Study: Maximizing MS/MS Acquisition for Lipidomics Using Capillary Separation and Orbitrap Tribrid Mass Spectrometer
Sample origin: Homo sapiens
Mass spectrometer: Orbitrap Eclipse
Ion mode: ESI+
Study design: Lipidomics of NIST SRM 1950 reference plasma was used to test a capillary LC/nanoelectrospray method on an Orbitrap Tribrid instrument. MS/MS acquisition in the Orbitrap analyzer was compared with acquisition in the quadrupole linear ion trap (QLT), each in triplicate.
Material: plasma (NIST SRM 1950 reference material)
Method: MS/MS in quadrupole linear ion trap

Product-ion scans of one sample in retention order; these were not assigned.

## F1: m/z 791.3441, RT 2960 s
mz | RelativeIntensity
184.0511 | 100
315.2380 | 47
102.1300 | 46
314.3000 | 24
428.1530 | 13
548.8590 | 11
549.3831 | 10
651.7131 | 10
676.9041 | 9
533.4770 | 8
328.3430 | 8
697.6390 | 7
592.2580 | 7
183.1390 | 7

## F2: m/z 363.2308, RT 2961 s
mz | RelativeIntensity
149.0020 | 100
57.0061 | 38
250.9050 | 11
60.0190 | 3
345.2730 | 3
80.9670 | 3
195.0360 | 3
344.9700 | 3
69.0360 | 3
321.1241 | 2

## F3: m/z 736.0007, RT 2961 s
mz | RelativeIntensity
102.0940 | 100
74.0950 | 25
88.1210 | 24
552.0081 | 14
467.8820 | 11
552.4120 | 9
550.8370 | 8
482.8391 | 8
468.7200 | 7
658.0700 | 7
583.8921 | 7
509.4491 | 7
620.8000 | 6
629.7881 | 6

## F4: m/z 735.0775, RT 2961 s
mz | RelativeIntensity
102.1271 | 100
551.0240 | 30
74.1010 | 21
88.0191 | 21
508.9220 | 20
565.9160 | 12
579.8801 | 11
427.7951 | 10
607.1800 | 8
383.0720 | 8
542.4440 | 8
515.8940 | 7
551.7830 | 7
537.7430 | 7

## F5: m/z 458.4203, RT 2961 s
mz | RelativeIntensity
88.0650 | 100
127.0710 | 45
308.2600 | 33
73.9700 | 28
102.0611 | 27
199.1790 | 16
357.8720 | 14
152.8690 | 12
440.4000 | 11
202.9720 | 11
113.0860 | 11
398.4140 | 10
315.0090 | 7
376.4120 | 7

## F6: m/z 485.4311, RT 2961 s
mz | RelativeIntensity
58.9470 | 100
373.7870 | 45
357.8150 | 35
202.1000 | 20
324.3531 | 16
429.8191 | 16
450.1410 | 15
357.0400 | 14
284.3021 | 14
385.0470 | 13
101.8850 | 12
384.4270 | 10
103.1260 | 9
179.1701 | 9

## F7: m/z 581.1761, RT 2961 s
mz | RelativeIntensity
381.6740 | 100
197.0360 | 56
424.1091 | 54
507.9760 | 53
412.0341 | 46
465.7620 | 38
411.0290 | 35
353.6530 | 32
198.2181 | 25
466.0961 | 24
549.7681 | 20
380.3441 | 16
88.1001 | 14
540.0560 | 11

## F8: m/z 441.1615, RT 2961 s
mz | RelativeIntensity
99.0640 | 100
352.1071 | 35
356.9620 | 6
159.0620 | 3
398.8230 | 3
143.1000 | 3
370.8970 | 2

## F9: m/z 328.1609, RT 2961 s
mz | RelativeIntensity
239.0441 | 100
220.9070 | 45
225.0990 | 34
98.9991 | 31
243.9921 | 11
72.9900 | 9
137.0990 | 6
87.8940 | 6
175.1560 | 5
226.8920 | 5
111.1081 | 5
310.1650 | 5
154.0710 | 5
153.0110 | 4

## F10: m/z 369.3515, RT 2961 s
mz | RelativeIntensity
129.0710 | 100
111.0210 | 77
147.0441 | 48
101.0790 | 46
285.0201 | 45
357.7890 | 31
73.0500 | 29
91.0520 | 25
71.0441 | 25
56.9561 | 17
355.0840 | 16
148.9750 | 9
166.9901 | 7
268.9850 | 7

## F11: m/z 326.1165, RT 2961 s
mz | RelativeIntensity
242.0490 | 100
58.9470 | 33
56.9201 | 10
182.9340 | 9
88.0680 | 9
89.0340 | 9
284.0891 | 7
117.1090 | 7
121.0171 | 7
71.0450 | 7
94.9480 | 4
280.9801 | 3
85.0840 | 3
266.3190 | 3

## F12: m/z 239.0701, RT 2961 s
mz | RelativeIntensity
220.9980 | 100
102.1391 | 95
91.0151 | 56
44.9140 | 53
89.0191 | 44
56.9940 | 43
72.9830 | 35
94.9781 | 22
123.0561 | 22
109.1310 | 18
119.1330 | 17
162.9890 | 17
132.9931 | 15
58.9640 | 14

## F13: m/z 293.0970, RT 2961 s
mz | RelativeIntensity
123.0240 | 100
101.0070 | 93
148.9850 | 23
59.0600 | 13
56.9030 | 11
233.1571 | 10
71.0740 | 10
197.0750 | 9
193.1201 | 6
95.0741 | 5
208.9620 | 5
275.2900 | 4
237.1430 | 4
163.0391 | 4

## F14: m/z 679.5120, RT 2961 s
mz | RelativeIntensity
661.6160 | 100
511.3290 | 35
661.1940 | 21
209.2521 | 18
435.3890 | 15
605.0980 | 13
91.0940 | 13
309.3130 | 12
644.5651 | 11
102.0871 | 10
336.0291 | 10
585.2350 | 10
600.8750 | 10
454.1380 | 9

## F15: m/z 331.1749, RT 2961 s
mz | RelativeIntensity
98.9250 | 100
228.9621 | 31
271.0690 | 29
56.9840 | 14
92.0041 | 10
70.9971 | 10
148.9080 | 9
54.9511 | 9
81.0170 | 9
108.0120 | 7
176.9940 | 7
85.1060 | 7
117.0981 | 6
111.0860 | 6

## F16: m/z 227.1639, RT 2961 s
mz | RelativeIntensity
55.0101 | 100
83.1031 | 54
72.9840 | 17
100.1210 | 3
69.0210 | 3
56.9930 | 3
121.0550 | 3
97.1160 | 2
208.9860 | 2
84.9930 | 2
107.0281 | 2

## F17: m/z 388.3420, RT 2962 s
mz | RelativeIntensity
129.0401 | 100
147.0170 | 96
111.0880 | 50
101.0190 | 26
355.0220 | 19
70.9560 | 17
56.9910 | 16
91.0800 | 13
241.1050 | 9
226.0781 | 9
299.8850 | 9
240.0411 | 9
89.0250 | 8
225.0001 | 8

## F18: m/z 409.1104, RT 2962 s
mz | RelativeIntensity
228.9450 | 100
270.9610 | 80
382.8831 | 6
367.1691 | 6
352.7581 | 6
95.0650 | 6
384.8181 | 5
391.4550 | 5
110.9580 | 4
167.0461 | 4
311.0271 | 4
174.8950 | 4
132.9561 | 4
236.0591 | 3

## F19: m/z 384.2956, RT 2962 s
mz | RelativeIntensity
58.9311 | 100
356.7670 | 73
338.3240 | 45
56.9950 | 38
101.9970 | 36
117.1580 | 23
357.2220 | 21
97.1301 | 20
214.0171 | 18
123.0851 | 16
103.0340 | 16
247.1760 | 15
69.0440 | 14
321.3411 | 14

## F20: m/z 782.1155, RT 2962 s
mz | RelativeIntensity
184.0170 | 100
88.0711 | 33
552.9680 | 16
525.9540 | 8
585.0040 | 7
510.9070 | 6
468.7300 | 3
469.0470 | 3
483.7030 | 2
599.6720 | 2
557.9481 | 2
356.6830 | 2

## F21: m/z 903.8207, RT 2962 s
mz | RelativeIntensity
604.5891 | 100
603.5700 | 91
605.6370 | 20
601.5341 | 16
605.0300 | 14
81.0701 | 14
602.6970 | 13
606.2330 | 13
121.0440 | 11
93.1281 | 10
184.0121 | 10
780.6771 | 9
95.0790 | 9
606.6591 | 9

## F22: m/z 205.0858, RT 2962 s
mz | RelativeIntensity
149.9601 | 100
119.0160 | 53
178.1380 | 49
188.0271 | 45
88.1140 | 40
124.1200 | 37
132.8780 | 36
160.0040 | 34
122.0430 | 33
93.0340 | 33
134.0150 | 28
164.1430 | 27
91.0120 | 26
162.0721 | 22

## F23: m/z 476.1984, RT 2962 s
mz | RelativeIntensity
141.9981 | 100
88.1160 | 98
222.9730 | 78
372.0710 | 66
296.1190 | 65
149.0040 | 50
240.0280 | 46
228.1851 | 44
239.0930 | 39
224.1241 | 36
301.9420 | 36
167.1490 | 35
224.9790 | 33
227.1820 | 33

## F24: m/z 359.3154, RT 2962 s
mz | RelativeIntensity
99.0461 | 100
100.0860 | 40
270.0661 | 22
341.2320 | 12
54.9310 | 11
57.0200 | 9
71.0450 | 8
81.0100 | 7
109.0230 | 6
96.9330 | 5
226.1510 | 5
95.0650 | 5
85.0120 | 4
177.0441 | 4

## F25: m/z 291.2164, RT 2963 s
mz | RelativeIntensity
121.0160 | 100
197.0811 | 43
56.9301 | 40
123.0211 | 26
88.9180 | 16
59.0350 | 15
98.9620 | 14
135.0640 | 13
97.0990 | 13
81.0930 | 13
105.0240 | 12
109.0450 | 11
178.9171 | 11
249.0381 | 11

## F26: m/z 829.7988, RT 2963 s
mz | RelativeIntensity
570.5781 | 100
523.5820 | 45
184.0570 | 34
571.0911 | 7
225.1400 | 7
646.4720 | 5
595.9930 | 4
811.6350 | 4
770.5190 | 4
611.7880 | 4
299.1100 | 3
81.0481 | 3
85.0481 | 3
569.3540 | 3

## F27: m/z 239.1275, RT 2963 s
mz | RelativeIntensity
221.0620 | 100
91.0660 | 90
105.0220 | 43
88.9881 | 31
73.0580 | 25
56.9910 | 23
95.1180 | 20
109.1070 | 18
123.0040 | 18
83.0561 | 14
161.0151 | 13
69.0300 | 13
178.9750 | 13
85.0581 | 12

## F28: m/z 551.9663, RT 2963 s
mz | RelativeIntensity
383.8260 | 100
425.8620 | 71
467.8210 | 49
239.0090 | 32
355.7270 | 30
241.0780 | 22
221.1480 | 21
509.9070 | 20
223.0390 | 18
225.0000 | 16
371.1530 | 15
301.0210 | 15
240.0110 | 11
295.1291 | 9

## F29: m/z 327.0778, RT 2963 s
mz | RelativeIntensity
239.0530 | 100
221.0681 | 78
225.0920 | 35
98.9790 | 21
153.0000 | 9
73.1050 | 8
56.9151 | 8
226.9901 | 7
234.0920 | 7
91.0710 | 7
233.7600 | 4
268.2510 | 4
233.0000 | 3
240.0551 | 3

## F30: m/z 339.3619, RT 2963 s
mz | RelativeIntensity
56.9831 | 100
97.0940 | 99
83.0711 | 92
70.9710 | 61
95.1280 | 58
111.0711 | 52
85.0550 | 41
322.1560 | 36
54.9420 | 34
81.0320 | 33
98.0840 | 32
109.0720 | 30
125.1180 | 29
114.0730 | 27

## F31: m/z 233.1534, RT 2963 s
mz | RelativeIntensity
57.0490 | 100
177.1311 | 48
58.9040 | 34
106.9771 | 33
187.0900 | 31
121.1110 | 29
134.9911 | 29
95.0101 | 27
149.0330 | 26
178.0420 | 25
81.0340 | 24
215.2671 | 23
104.9470 | 17
68.8900 | 16

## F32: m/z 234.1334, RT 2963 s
mz | RelativeIntensity
217.0420 | 100
173.0421 | 92
155.0910 | 83
110.9781 | 45
44.9501 | 25
54.9040 | 14
147.0900 | 13
70.8960 | 11
82.9790 | 10
57.0251 | 10
99.0191 | 9
178.1370 | 9
122.0371 | 9
205.9420 | 8

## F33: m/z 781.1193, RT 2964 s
mz | RelativeIntensity
88.1020 | 100
552.0340 | 77
583.9540 | 25
183.9860 | 23
467.9200 | 23
509.9430 | 22
524.9260 | 18
102.0121 | 15
598.5341 | 14
383.7530 | 14
576.6760 | 12
86.1140 | 11
486.7820 | 9
482.9361 | 8

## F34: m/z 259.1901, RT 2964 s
mz | RelativeIntensity
111.0860 | 100
123.0080 | 100
98.9680 | 95
217.0121 | 79
101.0101 | 68
54.9570 | 64
105.1421 | 57
175.0991 | 56
56.9980 | 52
241.1400 | 47
121.0600 | 46
149.0610 | 43
147.1071 | 38
202.9981 | 38

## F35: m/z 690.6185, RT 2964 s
mz | RelativeIntensity
369.3930 | 100
184.1990 | 17
161.1520 | 14
147.0330 | 11
134.9740 | 10
233.1960 | 10
189.0881 | 10
425.7690 | 10
175.0720 | 9
507.0050 | 9
592.6481 | 8
111.1030 | 7
370.2501 | 7
221.2240 | 7

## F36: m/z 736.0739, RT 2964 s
mz | RelativeIntensity
102.0831 | 100
88.0811 | 29
552.1500 | 11
84.0511 | 10
383.8200 | 9
512.9930 | 9
73.9780 | 9
573.3151 | 8
551.8070 | 8
467.7720 | 8
620.7840 | 7
525.3380 | 7
502.2110 | 6
526.0550 | 6

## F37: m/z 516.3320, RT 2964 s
mz | RelativeIntensity
102.1040 | 100
88.0871 | 59
327.1671 | 28
119.0721 | 16
355.3160 | 12
415.2701 | 9
135.0000 | 6
381.0211 | 6
224.9350 | 5
85.0590 | 5
355.6870 | 4
90.0990 | 4
270.9360 | 4
279.1280 | 4

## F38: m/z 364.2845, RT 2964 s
mz | RelativeIntensity
88.1031 | 100
102.0360 | 55
149.0410 | 41
149.9921 | 35
56.9711 | 18
103.1230 | 14
88.9930 | 10
245.0070 | 4
182.9781 | 4
83.0740 | 4
57.9320 | 4
286.0361 | 4
228.8330 | 4
303.0780 | 4

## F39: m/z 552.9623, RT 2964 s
mz | RelativeIntensity
384.8010 | 100
426.8420 | 65
468.9420 | 35
356.8221 | 22
510.8480 | 18
241.0721 | 5
223.1140 | 3
221.1760 | 3
240.1550 | 3
383.8780 | 3
226.9231 | 3
239.1190 | 2
225.1031 | 2
398.9760 | 2

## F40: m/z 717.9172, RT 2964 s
mz | RelativeIntensity
88.0530 | 100
472.7210 | 45
525.8771 | 34
473.4830 | 25
514.9321 | 24
513.7480 | 21
497.9780 | 21
401.7740 | 20
184.0391 | 18
444.9440 | 17
389.0520 | 17
358.7020 | 15
481.8020 | 15
429.8810 | 15

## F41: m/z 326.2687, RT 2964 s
mz | RelativeIntensity
242.0000 | 100
59.0250 | 40
56.9921 | 12
121.1140 | 12
87.9680 | 10
71.0320 | 10
117.1490 | 7
85.0240 | 6
183.2111 | 5
228.2090 | 5
284.0970 | 5
89.0860 | 4
174.9650 | 4
165.0861 | 4

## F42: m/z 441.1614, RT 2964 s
mz | RelativeIntensity
98.9840 | 100
371.7531 | 46
102.1020 | 36
100.0700 | 30
353.1481 | 30
399.7421 | 22
358.3981 | 10
355.6850 | 7
123.1410 | 7
59.0160 | 6
352.1120 | 5
364.1261 | 5
129.0050 | 5
335.2080 | 4

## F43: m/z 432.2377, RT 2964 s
mz | RelativeIntensity
119.1130 | 100
98.9931 | 12
102.1131 | 11
133.0520 | 11
414.2630 | 10
74.0811 | 10
361.0751 | 7
361.8140 | 7
211.0490 | 6
202.0681 | 6
147.0660 | 6
362.1450 | 6
74.9361 | 6
169.1320 | 5

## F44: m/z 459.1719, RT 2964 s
mz | RelativeIntensity
300.0201 | 100
225.0991 | 96
225.9881 | 80
222.1270 | 74
240.0570 | 67
149.0240 | 60
166.9691 | 60
159.0370 | 48
239.1090 | 44
220.9570 | 39
72.9530 | 36
383.2710 | 33
167.9560 | 33
90.9130 | 31

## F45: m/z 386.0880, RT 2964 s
mz | RelativeIntensity
357.7510 | 100
225.0511 | 52
225.9191 | 47
239.0500 | 20
244.9980 | 17
239.9601 | 16
296.1270 | 15
74.0521 | 14
98.9670 | 13
73.0191 | 13
148.9670 | 13
300.1220 | 13
221.0840 | 11
166.9220 | 11

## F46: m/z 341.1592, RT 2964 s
mz | RelativeIntensity
99.0340 | 100
73.0100 | 80
91.0551 | 67
99.9991 | 35
57.0541 | 34
74.0960 | 23
325.9401 | 22
54.9360 | 22
92.0991 | 18
70.9230 | 11
239.8510 | 11
88.0821 | 10
241.1161 | 9
82.9831 | 8

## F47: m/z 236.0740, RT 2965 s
mz | RelativeIntensity
219.0130 | 100
56.9491 | 56
140.9560 | 53
180.1431 | 49
95.0810 | 43
102.0900 | 21
58.0560 | 21
179.0800 | 20
124.0700 | 10
105.0940 | 10
104.1230 | 9
55.9400 | 9
76.9630 | 9
101.0870 | 8

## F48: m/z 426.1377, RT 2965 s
mz | RelativeIntensity
356.0750 | 100
101.0490 | 100
228.9360 | 88
383.8160 | 66
383.4410 | 64
271.0091 | 50
369.9920 | 32
348.8531 | 31
397.8401 | 23
135.0691 | 22
369.4101 | 22
358.0591 | 17
284.9030 | 16
85.0930 | 15

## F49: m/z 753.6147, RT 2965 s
mz | RelativeIntensity
184.0621 | 100
184.9700 | 32
186.0360 | 12
570.6210 | 7
571.5830 | 3
124.9351 | 2
657.4520 | 2

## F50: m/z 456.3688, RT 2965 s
mz | RelativeIntensity
102.0861 | 100
231.1900 | 6
306.3340 | 6
438.4090 | 5
123.0190 | 5
232.1761 | 5
356.6710 | 5
400.6980 | 5
356.0310 | 5
219.0500 | 5
359.1651 | 5
287.1161 | 5
249.0990 | 5
89.1211 | 4

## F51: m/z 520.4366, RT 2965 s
mz | RelativeIntensity
184.0201 | 100
104.1300 | 56
88.0880 | 38
502.5960 | 13
502.2370 | 11
299.9841 | 11
74.0320 | 10
239.2151 | 7
394.7180 | 6
409.0550 | 6
294.9830 | 5
298.9360 | 5
484.3900 | 5
383.2951 | 5

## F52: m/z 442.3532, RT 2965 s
mz | RelativeIntensity
99.0120 | 100
59.0080 | 78
102.0841 | 66
356.7050 | 29
100.0721 | 28
59.9771 | 25
103.1220 | 21
382.4720 | 19
117.0810 | 17
372.6590 | 16
340.3111 | 14
85.0980 | 14
353.3170 | 12
158.9810 | 11

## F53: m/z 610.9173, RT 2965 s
mz | RelativeIntensity
356.0370 | 100
355.0900 | 66
426.7700 | 22
285.0520 | 21
468.8460 | 20
510.8560 | 20
298.9441 | 14
542.8350 | 12
221.9921 | 12
356.8061 | 12
300.0600 | 11
72.9611 | 11
90.9411 | 10
285.9731 | 10

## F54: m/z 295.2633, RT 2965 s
mz | RelativeIntensity
225.0410 | 100
91.0751 | 24
73.0421 | 23
226.9480 | 16
56.9741 | 9
249.2270 | 3
221.1580 | 3
229.1100 | 2

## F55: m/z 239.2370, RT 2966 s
mz | RelativeIntensity
221.0730 | 100
102.0570 | 89
91.0561 | 69
105.0421 | 54
72.9260 | 49
56.9870 | 32
109.0381 | 21
123.0120 | 20
95.0810 | 19
163.0211 | 19
69.0550 | 16
81.0390 | 16
133.0140 | 14
119.0301 | 12

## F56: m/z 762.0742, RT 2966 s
mz | RelativeIntensity
102.0800 | 100
183.9370 | 32
185.9440 | 11
303.1900 | 11
185.2000 | 10
447.8040 | 9
485.1930 | 9
620.8550 | 8
621.4070 | 7
298.9910 | 7
227.0920 | 6
518.8760 | 6
536.8490 | 6
223.0261 | 6

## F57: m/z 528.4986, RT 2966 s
mz | RelativeIntensity
102.1171 | 100
183.9601 | 29
104.0950 | 24
511.3720 | 6
86.0970 | 2

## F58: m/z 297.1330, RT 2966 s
mz | RelativeIntensity
226.9980 | 100
225.0670 | 35
57.0040 | 35
73.0200 | 29
283.0421 | 25
91.0330 | 25
225.9620 | 23
54.9940 | 21
229.0210 | 19
81.1070 | 19
69.0041 | 17
93.1041 | 15
71.0720 | 13
281.1390 | 13

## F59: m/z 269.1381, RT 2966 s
mz | RelativeIntensity
99.0310 | 100
100.0820 | 86
54.9161 | 51
56.9910 | 49
158.1110 | 35
71.0631 | 29
167.9230 | 15
217.1641 | 14
196.1830 | 11
153.9431 | 11
82.0080 | 11
228.2671 | 9
69.0390 | 9
86.0360 | 9

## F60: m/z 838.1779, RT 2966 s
mz | RelativeIntensity
553.0390 | 100
584.8930 | 80
184.0600 | 77
510.9580 | 50
630.7220 | 38
525.2170 | 34
525.7490 | 34
439.2100 | 34
403.2010 | 31
558.7980 | 31
652.9670 | 30
780.4230 | 29
526.0940 | 28
484.5031 | 26

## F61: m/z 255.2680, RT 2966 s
mz | RelativeIntensity
56.9911 | 100
68.9911 | 77
199.1890 | 40
141.9840 | 36
55.0321 | 34
85.0420 | 33
149.1090 | 32
83.0440 | 32
114.0290 | 28
109.0641 | 27
70.9891 | 27
111.1460 | 26
97.0821 | 26
195.0840 | 24

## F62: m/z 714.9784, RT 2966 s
mz | RelativeIntensity
509.7841 | 100
577.9920 | 93
467.8470 | 69
383.7930 | 60
590.8981 | 50
425.8581 | 43
605.1710 | 34
383.4360 | 33
513.9741 | 33
441.0640 | 24
424.8951 | 24
466.7071 | 24
604.8270 | 23
542.1910 | 21

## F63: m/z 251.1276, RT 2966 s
mz | RelativeIntensity
58.9121 | 100
98.9430 | 24
148.9940 | 21
57.0120 | 12
232.9881 | 10
95.0640 | 9
120.1290 | 6
153.0681 | 6
162.9661 | 4
209.2200 | 3
105.0661 | 3
116.9501 | 3
132.9711 | 3
80.9600 | 3

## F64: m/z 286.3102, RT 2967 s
mz | RelativeIntensity
56.9970 | 100
71.0400 | 38
243.9690 | 35
85.0540 | 29
198.2021 | 22
152.9980 | 19
99.0231 | 18
240.9701 | 16
149.1650 | 14
269.2440 | 14
201.0450 | 14
226.0500 | 14
68.9491 | 14
144.9580 | 11

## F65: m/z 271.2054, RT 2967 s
mz | RelativeIntensity
88.0210 | 100
142.0150 | 91
130.0550 | 59
56.9050 | 48
54.9120 | 42
80.9690 | 37
229.1700 | 34
69.0800 | 32
95.0290 | 26
109.0380 | 25
169.1170 | 21
147.0360 | 20
82.9861 | 20
224.9220 | 19

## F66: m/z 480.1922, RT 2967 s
mz | RelativeIntensity
373.2010 | 100
299.0500 | 82
222.9830 | 62
396.0890 | 46
241.0270 | 43
169.0220 | 42
151.0240 | 41
395.6781 | 38
301.1450 | 34
229.0311 | 34
438.0081 | 34
297.0630 | 32
356.7261 | 29
104.1311 | 27

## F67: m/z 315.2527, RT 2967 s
mz | RelativeIntensity
57.0060 | 100
216.0620 | 88
204.0840 | 70
80.9820 | 63
54.9670 | 58
227.0400 | 54
298.1740 | 53
101.9530 | 50
150.0300 | 50
122.0641 | 49
85.1221 | 49
140.0660 | 49
260.0011 | 48
84.0270 | 40

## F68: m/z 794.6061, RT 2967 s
mz | RelativeIntensity
184.1000 | 100
185.1491 | 17
147.0381 | 6
86.0240 | 6
661.6940 | 4
549.2020 | 4
402.6760 | 4
525.8040 | 3
644.8430 | 3
524.2690 | 3
584.9890 | 3
524.6541 | 3
466.3950 | 3
301.3541 | 3

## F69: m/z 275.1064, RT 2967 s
mz | RelativeIntensity
104.9940 | 100
197.0410 | 45
149.1400 | 25
123.0831 | 21
109.0840 | 21
107.0381 | 18
200.9960 | 17
233.1960 | 16
159.0401 | 16
215.1031 | 15
229.2050 | 14
70.9920 | 14
163.0520 | 13
121.0920 | 13

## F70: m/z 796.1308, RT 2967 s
mz | RelativeIntensity
552.9490 | 100
584.9310 | 64
184.0010 | 38
468.9061 | 23
589.0270 | 17
441.8801 | 16
426.9220 | 16
483.7140 | 13
103.1130 | 13
525.8181 | 12
426.2760 | 11
511.2010 | 10
510.8220 | 10
440.8350 | 9

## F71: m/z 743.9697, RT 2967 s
mz | RelativeIntensity
620.9130 | 100
538.9110 | 68
511.8650 | 54
496.8120 | 42
454.6830 | 41
412.7470 | 39
578.9140 | 29
469.8960 | 22
483.7671 | 13
385.0070 | 12
620.2460 | 12
469.5650 | 12
427.8151 | 10
359.0571 | 9

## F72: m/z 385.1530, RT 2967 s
mz | RelativeIntensity
226.9921 | 100
225.0880 | 36
225.9860 | 32
241.0880 | 30
223.1901 | 25
358.6990 | 22
301.0730 | 22
72.9950 | 20
238.9870 | 19
167.0471 | 18
221.1640 | 17
149.0351 | 16
91.0080 | 16
298.1320 | 16

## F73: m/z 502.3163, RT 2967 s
mz | RelativeIntensity
88.1011 | 100
308.3481 | 13
73.9911 | 8
102.1060 | 7
119.0910 | 6
133.1151 | 5
382.1060 | 4
359.1501 | 4
198.9080 | 3
406.3511 | 3
442.2731 | 3
315.0161 | 3
85.9910 | 2
202.1750 | 2

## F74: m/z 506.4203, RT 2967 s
mz | RelativeIntensity
88.0640 | 100
102.0600 | 13
74.0280 | 3
121.0660 | 2
450.2491 | 2
167.8950 | 2
373.3520 | 2
199.1960 | 2

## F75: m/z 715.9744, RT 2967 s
mz | RelativeIntensity
510.9011 | 100
426.7760 | 88
384.8410 | 70
468.9260 | 65
542.9161 | 48
514.8270 | 46
578.9210 | 42
606.0450 | 40
399.8170 | 36
356.7440 | 35
483.7860 | 32
441.9680 | 22
564.9941 | 21
521.9850 | 20

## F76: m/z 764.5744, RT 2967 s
mz | RelativeIntensity
183.9901 | 100
102.1240 | 19
103.1340 | 9
339.3550 | 6
679.5461 | 5
625.6550 | 4
588.8070 | 4
713.5121 | 4
558.4050 | 3
634.9910 | 3
467.4470 | 3
577.7230 | 3
495.4100 | 2
229.2091 | 2

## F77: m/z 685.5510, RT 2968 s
mz | RelativeIntensity
570.5391 | 100
430.3160 | 27
360.1830 | 25
356.1150 | 22
225.0170 | 20
358.9901 | 17
221.1290 | 17
571.1210 | 16
272.1981 | 14
341.0031 | 13
359.4460 | 13
359.8311 | 12
166.9520 | 9
396.6680 | 8

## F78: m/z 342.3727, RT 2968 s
mz | RelativeIntensity
98.9860 | 100
56.9510 | 87
90.9810 | 50
100.0930 | 43
85.1070 | 37
73.0910 | 26
102.0860 | 24
74.0381 | 19
325.9040 | 15
324.0240 | 12
86.8870 | 12
83.1120 | 11
89.0730 | 11
114.1500 | 11

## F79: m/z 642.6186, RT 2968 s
mz | RelativeIntensity
369.3310 | 100
102.0530 | 57
600.5400 | 34
88.9011 | 30
85.0140 | 26
87.9971 | 26
568.4050 | 24
483.0410 | 22
607.4920 | 21
341.3160 | 21
95.0150 | 20
382.2680 | 20
370.3710 | 19
377.4320 | 18

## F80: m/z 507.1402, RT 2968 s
mz | RelativeIntensity
123.0130 | 100
353.8130 | 63
382.0150 | 54
423.8750 | 49
353.3500 | 39
381.7130 | 27
124.1010 | 26
450.8111 | 16
465.9590 | 15
381.3940 | 14
87.9911 | 13
412.0660 | 12
423.4110 | 12
479.9630 | 12

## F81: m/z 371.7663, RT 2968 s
mz | RelativeIntensity
357.6920 | 100
371.7621 | 34
355.9570 | 15
286.0610 | 13
72.9761 | 8
358.2860 | 7
90.9700 | 7
284.9950 | 5
74.0990 | 2
300.0800 | 2

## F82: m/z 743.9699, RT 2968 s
mz | RelativeIntensity
621.8050 | 100
540.0010 | 92
512.8790 | 61
497.8860 | 42
470.7600 | 32
413.8230 | 28
511.8320 | 23
484.7921 | 21
538.8310 | 18
184.0500 | 16
703.0570 | 15
526.9290 | 15
385.7010 | 15
412.7541 | 15

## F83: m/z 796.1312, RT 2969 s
mz | RelativeIntensity
554.8790 | 100
470.7880 | 45
779.8080 | 31
596.8130 | 26
444.7750 | 26
587.2700 | 24
85.9060 | 22
436.2851 | 22
183.9470 | 21
401.8771 | 21
409.0291 | 21
555.3420 | 20
486.7250 | 17
697.4430 | 16

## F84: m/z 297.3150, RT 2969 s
mz | RelativeIntensity
226.9960 | 100
54.9571 | 47
57.0160 | 37
225.1050 | 33
73.0530 | 30
91.0700 | 23
226.0860 | 23
81.0520 | 21
228.9770 | 19
68.9710 | 19
82.9870 | 17
97.1121 | 15
283.0810 | 13
71.0111 | 12

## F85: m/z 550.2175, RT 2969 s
mz | RelativeIntensity
384.8990 | 100
426.8670 | 80
468.8370 | 49
356.7340 | 41
510.9930 | 23
239.0820 | 16
372.1891 | 12
239.9530 | 11
223.1291 | 11
384.1480 | 10
241.1530 | 9
222.1010 | 7
302.0400 | 6
226.0190 | 6

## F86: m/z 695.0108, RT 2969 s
mz | RelativeIntensity
239.0650 | 100
225.0250 | 88
221.0710 | 83
298.9611 | 75
369.1600 | 65
295.0730 | 61
555.9510 | 37
166.9730 | 34
148.9770 | 31
226.9780 | 16
471.9520 | 11
313.0741 | 10
634.0530 | 10
513.8190 | 10

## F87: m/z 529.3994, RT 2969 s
mz | RelativeIntensity
184.0200 | 100
103.1360 | 74
104.0490 | 69
511.3240 | 20
85.0571 | 7
511.7600 | 6
59.8991 | 6
411.1780 | 6
407.1660 | 5
512.4070 | 5
227.1471 | 5
86.0851 | 5
128.9981 | 5
483.6740 | 5

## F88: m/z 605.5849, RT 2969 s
mz | RelativeIntensity
346.3060 | 100
299.1820 | 66
570.6060 | 50
81.0470 | 44
570.2921 | 27
137.0110 | 18
265.1811 | 18
267.2251 | 17
247.1950 | 15
109.1310 | 15
272.3200 | 15
71.0771 | 14
69.0470 | 14
254.1880 | 10

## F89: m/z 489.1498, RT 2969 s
mz | RelativeIntensity
418.9150 | 100
123.0690 | 51
410.9871 | 44
401.0180 | 43
105.0300 | 35
74.0031 | 29
392.8391 | 17
91.0860 | 12
328.3900 | 10
72.9820 | 10
102.1190 | 9
432.0361 | 9
250.3040 | 8
202.1210 | 8

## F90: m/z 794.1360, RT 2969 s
mz | RelativeIntensity
102.1050 | 100
184.0450 | 25
507.7941 | 25
582.0411 | 17
315.2870 | 11
523.0521 | 10
665.0050 | 9
484.7071 | 8
468.2191 | 8
122.8851 | 7
485.8210 | 7
589.6030 | 6
656.9690 | 6
775.1990 | 6

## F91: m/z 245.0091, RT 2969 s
mz | RelativeIntensity
54.9430 | 100
118.9070 | 98
99.0510 | 87
162.9270 | 78
82.9781 | 78
84.0611 | 71
55.9190 | 59
144.9821 | 46
56.9990 | 44
189.0831 | 43
217.0820 | 32
142.9330 | 28
109.0380 | 28
69.0940 | 27
